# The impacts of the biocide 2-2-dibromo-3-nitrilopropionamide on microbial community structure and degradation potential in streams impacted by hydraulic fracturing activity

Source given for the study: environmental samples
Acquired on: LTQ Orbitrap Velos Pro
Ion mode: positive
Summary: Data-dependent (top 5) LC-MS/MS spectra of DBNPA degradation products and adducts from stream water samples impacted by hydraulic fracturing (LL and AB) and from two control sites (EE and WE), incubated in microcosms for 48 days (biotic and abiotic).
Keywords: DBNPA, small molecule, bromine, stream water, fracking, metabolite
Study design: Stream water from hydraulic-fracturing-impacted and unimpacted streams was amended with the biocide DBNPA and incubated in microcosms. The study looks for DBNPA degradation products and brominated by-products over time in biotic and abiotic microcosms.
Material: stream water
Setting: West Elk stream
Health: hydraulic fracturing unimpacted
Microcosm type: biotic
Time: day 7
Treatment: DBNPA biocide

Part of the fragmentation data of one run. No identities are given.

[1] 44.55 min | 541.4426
153.0764 = 7 / 183.0096 = 8 / 201.1021 = 25 / 202.9832 = 8 / 260.9894 = 7 / 294.7440 = 8 / 341.6665 = 7 / 453.3437 = 100 / 455.3170 = 10 / 462.7599 = 7 / 486.3330 = 9 / 518.0706 = 7 / 523.1126 = 32 / 523.3330 = 18

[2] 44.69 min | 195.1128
109.0284 = 5 / 125.0473 = 2 / 126.0550 = 2 / 139.0629 = 1 / 150.0552 = 1 / 150.0914 = 3 / 152.0706 = 5 / 154.0863 = 100 / 164.9947 = 1 / 167.1179 = 12 / 168.1020 = 20 / 177.1023 = 3 / 178.0862 = 3 / 195.1128 = 4

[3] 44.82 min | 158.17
72.0807 = 3 / 87.0552 = 1 / 87.0915 = 2 / 98.0963 = 1 / 100.0757 = 7 / 112.0755 = 2 / 112.1121 = 2 / 113.0597 = 12 / 113.1073 = 2 / 114.0913 = 51 / 114.1106 = 7 / 140.1070 = 100 / 141.0911 = 7 / 141.1388 = 3

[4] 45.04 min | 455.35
209.1649 = 24 / 210.1487 = 4 / 210.1682 = 24 / 211.1522 = 4 / 226.1914 = 6 / 227.1949 = 7 / 336.2283 = 8 / 337.2316 = 22 / 338.2343 = 4 / 418.3258 = 6 / 419.3292 = 3 / 436.3363 = 100 / 437.3394 = 49 / 455.3499 = 31

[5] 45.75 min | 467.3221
209.1648 = 4 / 210.1488 = 3 / 223.1803 = 4 / 241.1552 = 2 / 336.2280 = 9 / 337.2122 = 11 / 350.2438 = 2 / 354.2386 = 14 / 355.2233 = 1 / 431.3015 = 3 / 431.3383 = 2 / 449.3124 = 100 / 449.3485 = 70 / 450.2955 = 3

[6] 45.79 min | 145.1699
59.0604 = 1 / 72.0808 = 2 / 77.1025 = 1 / 86.0599 = 2 / 89.0049 = 1 / 100.1121 = 100 / 106.8800 = 1 / 121.0520 = 1 / 127.0867 = 17 / 128.1434 = 29 / 130.8260 = 1

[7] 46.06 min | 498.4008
245.1852 = 4 / 255.1709 = 9 / 337.2126 = 15 / 354.2398 = 4 / 354.2770 = 4 / 355.2225 = 13 / 454.3474 = 4 / 455.3219 = 4 / 463.3276 = 4 / 471.3517 = 3 / 481.3039 = 15 / 481.3388 = 100 / 481.7349 = 5 / 482.3206 = 5

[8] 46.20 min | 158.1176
72.0807 = 3 / 87.0916 = 1 / 100.0757 = 6 / 112.0757 = 1 / 112.1119 = 2 / 113.0598 = 10 / 113.1074 = 3 / 114.0914 = 52 / 114.1107 = 7 / 140.1071 = 100 / 141.0911 = 5 / 141.1384 = 2

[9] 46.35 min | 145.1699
51.9154 = 1 / 52.0599 = 2 / 72.0808 = 3 / 73.0839 = 2 / 86.0602 = 2 / 100.0394 = 3 / 100.1121 = 100 / 127.0867 = 24 / 128.1434 = 32

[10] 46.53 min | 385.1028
226.1437 = 4 / 234.1781 = 8 / 268.1912 = 3 / 314.7116 = 3 / 334.7278 = 28 / 335.2291 = 9 / 340.2399 = 5 / 353.2070 = 100 / 354.2482 = 3 / 366.7546 = 7 / 367.0941 = 3 / 367.2238 = 4 / 368.0763 = 32 / 370.8231 = 3

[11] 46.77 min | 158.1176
72.0807 = 4 / 87.0916 = 2 / 100.0757 = 6 / 112.0757 = 1 / 112.1122 = 2 / 113.0598 = 11 / 113.1075 = 3 / 114.0914 = 62 / 136.0052 = 1 / 140.1070 = 100 / 141.0910 = 6 / 141.1389 = 3

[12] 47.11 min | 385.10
193.1389 = 6 / 226.1431 = 4 / 234.1779 = 15 / 289.0295 = 3 / 313.2085 = 3 / 334.2373 = 4 / 334.7274 = 22 / 335.2292 = 10 / 353.2070 = 100 / 354.2469 = 4 / 366.7562 = 7 / 367.0947 = 6 / 367.2214 = 5 / 368.0763 = 38

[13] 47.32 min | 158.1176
72.0807 = 4 / 87.0917 = 1 / 88.0758 = 1 / 100.0757 = 6 / 112.0755 = 2 / 112.1126 = 1 / 113.0597 = 10 / 113.1074 = 4 / 114.0914 = 49 / 114.1108 = 8 / 140.1071 = 100 / 141.0911 = 5 / 141.1387 = 2

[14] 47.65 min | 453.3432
209.1652 = 13 / 210.1493 = 4 / 226.1918 = 7 / 228.1599 = 1 / 326.2809 = 2 / 335.2446 = 1 / 336.2287 = 15 / 343.3073 = 2 / 417.3233 = 4 / 435.3337 = 100 / 436.3375 = 3 / 453.3442 = 46

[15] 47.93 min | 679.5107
209.1664 = 2 / 326.2826 = 3 / 336.2305 = 5 / 435.3363 = 12 / 436.3203 = 4 / 452.3629 = 7 / 453.3459 = 2 / 562.3997 = 4 / 569.4791 = 2 / 643.4955 = 4 / 661.5064 = 31 / 662.5099 = 13 / 663.5135 = 2 / 679.5157 = 100

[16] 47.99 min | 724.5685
197.8336 = 6 / 300.2484 = 6 / 356.9012 = 6 / 375.9436 = 6 / 391.4212 = 5 / 481.9084 = 5 / 647.4001 = 6 / 650.4481 = 8 / 678.4996 = 100 / 679.4141 = 11 / 682.9406 = 7 / 684.3849 = 6 / 706.4520 = 16 / 706.4968 = 43

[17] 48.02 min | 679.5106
209.1665 = 4 / 326.2828 = 3 / 336.2307 = 7 / 435.3365 = 17 / 436.3400 = 5 / 452.3631 = 7 / 453.3461 = 3 / 453.3674 = 2 / 562.3997 = 3 / 643.4960 = 3 / 644.4998 = 2 / 661.5070 = 14 / 662.5104 = 7 / 679.5161 = 100

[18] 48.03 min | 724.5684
337.2146 = 6 / 382.2359 = 4 / 498.3673 = 7 / 580.4113 = 5 / 608.4071 = 10 / 611.4874 = 8 / 624.7307 = 5 / 666.5142 = 4 / 671.4539 = 8 / 679.5089 = 6 / 680.4539 = 4 / 681.4941 = 38 / 689.4620 = 24 / 707.4720 = 100

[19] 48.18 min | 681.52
209.1652 = 6 / 326.2808 = 3 / 336.2287 = 7 / 337.2319 = 7 / 435.3338 = 16 / 436.3370 = 29 / 437.3403 = 5 / 453.3642 = 5 / 454.3471 = 4 / 563.4001 = 3 / 644.4951 = 3 / 662.5058 = 32 / 663.5089 = 13 / 681.5186 = 100

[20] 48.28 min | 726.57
346.8590 = 5 / 439.2751 = 5 / 452.8380 = 4 / 499.3674 = 8 / 609.4075 = 7 / 612.4878 = 11 / 670.4636 = 7 / 672.4497 = 5 / 680.5128 = 5 / 681.4584 = 6 / 682.4944 = 42 / 690.4601 = 8 / 706.6402 = 5 / 708.4737 = 100

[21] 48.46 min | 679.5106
209.1665 = 2 / 326.2828 = 3 / 336.2306 = 5 / 435.3365 = 12 / 436.3205 = 4 / 452.3631 = 7 / 453.3461 = 2 / 562.3999 = 4 / 569.4794 = 2 / 643.4960 = 4 / 661.5068 = 28 / 662.5102 = 13 / 663.5137 = 2 / 679.5160 = 100

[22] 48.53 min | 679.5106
209.1666 = 4 / 226.1932 = 2 / 326.2829 = 3 / 336.2308 = 7 / 435.3366 = 19 / 436.3401 = 5 / 452.3633 = 7 / 453.3462 = 3 / 453.3677 = 2 / 562.3999 = 3 / 643.4963 = 3 / 661.5073 = 13 / 662.5106 = 7 / 679.5164 = 100

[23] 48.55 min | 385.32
153.0798 = 3 / 208.1327 = 5 / 225.1587 = 5 / 226.1438 = 17 / 240.1595 = 24 / 254.8023 = 2 / 333.6642 = 3 / 334.7278 = 6 / 335.1958 = 9 / 340.2590 = 3 / 353.2072 = 100 / 365.2869 = 2 / 367.2227 = 75 / 368.0764 = 16

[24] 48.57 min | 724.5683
242.2420 = 4 / 286.9192 = 4 / 337.2116 = 9 / 392.9660 = 4 / 415.2438 = 5 / 563.3784 = 6 / 580.4100 = 5 / 608.4027 = 12 / 611.4832 = 12 / 663.4829 = 7 / 679.5065 = 9 / 681.4910 = 42 / 689.4616 = 19 / 707.4694 = 100

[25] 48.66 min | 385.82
208.1331 = 6 / 225.1594 = 4 / 226.1439 = 26 / 227.1469 = 3 / 240.1596 = 23 / 241.1636 = 3 / 257.1862 = 4 / 335.1970 = 15 / 350.0643 = 3 / 353.2072 = 100 / 354.2106 = 17 / 367.2227 = 94 / 368.0766 = 33 / 368.2263 = 18

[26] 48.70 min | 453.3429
209.1653 = 15 / 210.1493 = 5 / 226.1918 = 8 / 228.1599 = 1 / 326.2809 = 2 / 335.2450 = 1 / 336.2287 = 16 / 343.3073 = 2 / 417.3235 = 4 / 435.3338 = 100 / 436.3375 = 7 / 453.3441 = 56

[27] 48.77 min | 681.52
209.1654 = 6 / 326.2810 = 4 / 336.2289 = 7 / 337.2322 = 6 / 435.3342 = 17 / 436.3373 = 31 / 437.3407 = 5 / 453.3645 = 6 / 454.3475 = 5 / 563.4003 = 4 / 644.4957 = 4 / 662.5063 = 35 / 663.5093 = 16 / 681.5190 = 100

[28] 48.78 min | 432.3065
129.0612 = 4 / 208.9533 = 11 / 209.1647 = 52 / 210.1501 = 5 / 210.9505 = 15 / 318.9219 = 10 / 320.9190 = 100 / 322.9161 = 87 / 326.2802 = 24 / 334.2147 = 7 / 335.2473 = 5 / 336.2254 = 10 / 365.3051 = 5 / 378.7147 = 5

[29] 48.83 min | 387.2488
210.1489 = 3 / 227.1755 = 4 / 228.1595 = 4 / 242.1751 = 4 / 259.2017 = 2 / 337.2122 = 45 / 355.2227 = 32 / 369.2382 = 100 / 387.2488 = 5

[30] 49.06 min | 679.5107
209.1665 = 3 / 326.2827 = 4 / 336.2305 = 7 / 435.3364 = 16 / 436.3203 = 5 / 452.3629 = 8 / 453.3466 = 4 / 562.4002 = 6 / 569.4789 = 3 / 643.4957 = 5 / 661.5063 = 77 / 662.5098 = 26 / 663.5140 = 2 / 679.5160 = 100
